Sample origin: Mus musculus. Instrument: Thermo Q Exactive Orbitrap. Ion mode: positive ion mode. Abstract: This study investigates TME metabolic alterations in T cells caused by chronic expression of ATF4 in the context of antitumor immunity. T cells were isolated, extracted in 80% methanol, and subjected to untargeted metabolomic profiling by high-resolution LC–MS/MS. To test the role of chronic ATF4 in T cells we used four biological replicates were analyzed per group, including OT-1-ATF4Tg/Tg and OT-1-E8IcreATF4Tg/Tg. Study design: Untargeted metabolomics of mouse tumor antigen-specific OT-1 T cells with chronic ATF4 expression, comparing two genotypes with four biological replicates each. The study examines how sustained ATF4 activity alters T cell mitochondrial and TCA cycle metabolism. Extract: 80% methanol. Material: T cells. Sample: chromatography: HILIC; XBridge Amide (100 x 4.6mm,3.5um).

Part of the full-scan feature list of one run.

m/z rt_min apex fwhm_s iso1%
387.2369 3.39 6.3e4 13 -
353.2319 3.39 6.3e4 7 -
255.1590 3.39 5.5e4 17 -
457.2199 3.39 5.2e4 8 -
566.5864 3.39 4.9e4 24 -
133.0793 3.39 4.9e4 20 -
457.1255 3.42 4.9e5 17 20
401.1588 3.42 4.1e5 18 29
345.1306 3.42 2.7e5 8 -
324.2013 3.42 2.5e5 8 -
441.1516 3.42 1.9e5 15 26
247.1651 3.42 1.7e5 8 -
123.0807 3.42 1.4e5 22 -
355.2109 3.42 1.3e5 10 -
434.1806 3.42 1.1e5 17 -
118.0818 3.42 1.1e5 25 -
393.1675 3.42 1.0e5 8 -
329.1955 3.42 9.3e4 12 -
215.1275 3.42 8.1e4 25 -
313.2004 3.42 8.1e4 10 -
347.2429 3.42 7.9e4 24 -
405.2471 3.42 7.6e4 17 -
295.1902 3.42 7.4e4 12 -
144.0654 3.42 7.3e4 30 -
331.2098 3.42 6.9e4 7 -
401.2533 3.42 6.9e4 14 -
239.1640 3.42 6.9e4 22 -
150.0760 3.42 6.7e4 29 -
371.2422 3.42 6.7e4 10 -
338.2170 3.42 6.6e4 8 -
142.0864 3.42 4.9e4 10 -
130.0499 3.42 4.6e4 19 -
188.1393 3.42 4.6e4 24 -
295.2267 3.42 4.0e4 13 -
147.0765 3.42 3.5e4 20 -
215.1389 3.44 5.6e5 8 -
122.0964 3.44 4.1e5 15 8
239.1977 3.44 2.4e5 7 -
336.2013 3.44 2.0e5 8 -
250.1760 3.44 1.7e5 8 -
174.0680 3.44 1.0e5 7 -
461.2140 3.44 9.9e4 15 -
357.1304 3.44 9.7e4 7 -
123.1168 3.44 9.5e4 8 -
146.0187 3.44 9.3e4 34 -
314.2688 3.44 6.6e4 10 -
141.0911 3.44 6.3e4 17 -
155.1066 3.44 6.0e4 17 -
117.0740 3.44 5.9e4 34 -
113.0710 3.44 5.7e4 20 -
66.0340 3.44 5.6e4 35 -
519.2565 3.44 5.5e4 14 -
137.0649 3.44 5.0e4 24 -
121.1012 3.44 4.9e4 22 -
114.0914 3.44 4.5e4 20 -
423.2588 3.44 4.3e4 10 -
122.9643 3.44 3.5e4 15 -
330.2635 3.47 3.3e5 12 22
449.1477 3.47 3.1e5 7 -
244.1907 3.47 2.9e5 8 -
487.1045 3.47 1.5e5 7 -
172.1331 3.47 1.4e5 17 -
268.2118 3.47 1.1e5 7 -
273.1681 3.47 1.1e5 10 -
394.2436 3.47 8.8e4 12 -
183.1017 3.47 8.3e4 22 -
313.2370 3.47 8.0e4 17 -
211.1328 3.47 7.7e4 22 -
329.1356 3.47 7.6e4 20 -
276.1804 3.47 6.7e4 10 -
157.0860 3.47 5.9e4 15 -
469.3273 3.47 5.8e4 12 -
343.2110 3.47 5.5e4 7 -
220.1332 3.47 5.3e4 25 -
218.1387 3.47 5.3e4 10 -
463.2898 3.47 4.5e4 13 -
228.1130 3.47 3.9e4 12 -
219.1127 3.50 4.0e5 9 -
251.1852 3.50 3.9e5 9 -
164.0739 3.50 2.5e5 8 -
218.1750 3.50 2.2e5 7 -
289.1409 3.50 1.7e5 7 -
187.1441 3.50 1.5e5 10 -
351.1928 3.50 1.3e5 15 -
246.1698 3.50 1.2e5 10 -
186.1124 3.50 1.1e5 8 -
738.5256 3.50 1.0e5 7 -
132.1204 3.50 9.7e4 13 -
382.2433 3.50 8.9e4 10 -
267.0995 3.50 7.7e4 12 -
415.1729 3.50 6.6e4 12 -
83.0577 3.50 6.1e4 24 -
350.2168 3.50 5.9e4 7 -
284.1207 3.50 5.6e4 7 -
166.0790 3.50 5.5e4 25 -
318.2274 3.50 4.5e4 17 -
732.5875 3.50 4.1e4 7 -
118.0821 3.53 1.1e5 20 -
690.5046 3.53 8.4e4 8 -
297.2420 3.53 8.0e4 13 -
264.1595 3.53 7.8e4 10 -
722.5520 3.53 6.3e4 7 -
202.1437 3.53 5.8e4 8 -
198.2091 3.53 3.7e4 14 -
288.2893 3.56 3.6e5 7 -
434.7796 3.56 2.8e5 8 51
230.1750 3.56 1.4e5 8 -
868.5502 3.56 1.3e5 12 53
118.0828 3.56 1.0e5 12 -
73.0842 3.56 5.0e4 24 -
182.0924 3.56 4.9e4 22 -
160.0756 3.56 4.9e4 20 -
124.0588 3.56 4.5e4 18 -
474.2330 3.58 4.8e5 7 -
468.1913 3.58 4.6e5 8 26
451.1641 3.58 1.9e5 7 -
854.5663 3.58 1.3e5 7 -
218.9431 3.58 1.3e5 29 -
664.4905 3.58 1.2e5 8 -
104.1070 3.58 1.2e5 24 -
202.9692 3.58 8.0e4 32 -
145.1336 3.58 7.3e4 32 -
234.9172 3.58 6.2e4 24 -
119.0833 3.58 6.0e4 27 -
145.0973 3.58 5.3e4 24 -
132.0975 3.61 5.4e5 25 -
858.5978 3.61 2.5e5 7 53
818.6033 3.61 2.4e5 7 -
237.1695 3.61 2.1e5 8 -
856.5826 3.61 2.1e5 7 -
302.2324 3.61 1.6e5 12 -
638.4742 3.61 8.6e4 7 -
323.1615 3.61 6.9e4 12 -
125.0903 3.61 4.0e4 14 -
792.5878 3.64 6.4e5 7 -
265.1434 3.64 5.0e5 8 -
820.6187 3.64 3.0e5 7 -
830.5685 3.64 2.1e5 7 -
810.6778 3.64 1.8e5 10 48
860.6125 3.64 1.6e5 7 -
862.6288 3.64 1.3e5 7 -
132.0849 3.64 1.2e5 48 -
784.6609 3.64 9.9e4 10 -
790.5719 3.64 9.0e4 7 -
666.5056 3.64 8.7e4 8 -
196.0968 3.67 3.0e5 7 -
822.6341 3.67 2.6e5 8 -
766.5715 3.67 2.6e5 8 55
398.4353 3.67 6.4e4 15 -
160.1161 3.67 6.0e4 40 -
123.0845 3.67 5.2e4 24 -
151.1230 3.67 4.3e4 24 -
748.5257 3.70 7.0e5 8 53
776.5562 3.70 3.7e5 7 -
221.1496 3.70 3.5e5 7 -
824.5544 3.70 2.9e5 7 63
796.5821 3.70 2.3e5 16 -
742.5726 3.70 1.9e5 10 -
798.5976 3.70 1.8e5 8 -
824.6493 3.70 1.2e5 8 -
798.5385 3.72 6.4e5 8 49
87.3976 3.72 5.8e5 8 -
84.2831 3.72 5.1e5 7 -
87.5106 3.72 4.7e5 7 -
800.6139 3.72 4.0e5 10 40
84.3960 3.72 4.0e5 5 -
754.5357 3.72 3.9e5 13 41
716.5577 3.72 3.2e5 8 38
87.5091 3.72 2.5e5 8 -
796.5241 3.72 2.5e5 8 -
82.9541 3.72 2.2e5 8 -
84.3947 3.72 2.0e5 7 -
190.1445 3.72 1.7e5 7 -
812.6941 3.72 9.0e4 12 -
138.0663 3.72 8.6e4 39 -
117.0658 3.72 7.6e4 13 -
151.0867 3.72 6.3e4 35 -
766.5365 3.75 6.7e5 10 48
81.3925 3.75 6.3e5 8 -
81.5054 3.75 5.7e5 7 -
84.6185 3.75 5.7e5 10 -
770.5078 3.75 4.7e5 7 32
376.2585 3.75 3.9e5 5 -
81.5041 3.75 3.0e5 8 -
272.1856 3.75 2.1e5 20 -
761.6578 3.75 2.0e5 7 -
778.5721 3.75 1.9e5 8 -
83.0667 3.75 1.7e5 8 -
779.5759 3.75 1.5e5 8 -
187.1440 3.75 1.3e5 7 -
87.7337 3.75 1.2e5 7 -
83.0654 3.75 1.0e5 8 -
65.8134 3.75 9.9e4 7 -
82.9520 3.75 9.3e4 7 -
740.5214 3.78 6.7e5 7 32
78.5033 3.78 5.1e5 5 -
81.6178 3.78 4.0e5 7 -
690.5422 3.78 3.8e5 7 46
87.6231 3.78 3.4e5 12 -
792.5520 3.78 3.4e5 10 55
